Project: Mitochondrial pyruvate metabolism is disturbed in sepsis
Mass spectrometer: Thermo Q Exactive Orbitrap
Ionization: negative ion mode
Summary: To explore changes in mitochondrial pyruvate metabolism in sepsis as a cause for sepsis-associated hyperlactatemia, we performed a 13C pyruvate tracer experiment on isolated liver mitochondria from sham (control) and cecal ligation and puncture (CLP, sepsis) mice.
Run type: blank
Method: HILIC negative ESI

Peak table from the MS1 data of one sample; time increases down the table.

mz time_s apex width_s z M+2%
343.222 1419 2.3e6 18 - -
210.066 1419 1.8e6 46 - -
223.097 1419 1.1e6 19 - -
220.097 1420 1.3e7 10 1 -
229.144 1420 3.6e6 32 - -
328.267 1420 1.2e6 17 - -
222.149 1421 1.2e7 44 - -
239.140 1421 2.7e6 11 - -
253.131 1421 1.4e6 15 - -
315.191 1421 1.1e6 19 - -
184.098 1421 1.2e7 11 1 -
326.159 1421 3.4e6 39 - -
315.227 1421 2.0e6 28 - -
211.097 1421 1.6e6 13 - -
351.164 1421 1.4e6 19 - -
327.264 1422 5.4e6 16 - -
358.221 1422 4.3e6 52 - -
285.181 1422 3.7e6 14 - -
308.185 1422 1.5e6 45 - -
243.171 1422 1.5e6 38 - -
242.146 1422 1.2e6 5 - -
399.322 1422 1.5e7 38 1 -
208.134 1422 7.2e6 60 - -
423.186 1422 1.1e6 9 - -
214.116 1423 5.1e6 11 - -
271.137 1423 4.7e6 11 - -
213.078 1423 2.3e6 18 - -
227.176 1423 1.9e6 36 - -
327.227 1423 1.3e6 24 - -
454.280 1423 1.2e6 20 - -
251.131 1425 2.0e6 35 - -
169.123 1425 6.6e6 11 1 -
227.128 1426 4.1e6 27 - -
579.438 1426 1.3e6 9 - -
461.151 1427 1.6e6 57 - -
483.307 1427 7.3e6 13 1 -
254.100 1428 1.7e6 11 - -
284.252 1428 1.2e6 18 - -
242.132 1429 1.2e7 5 - -
582.449 1429 4.1e6 17 1 -
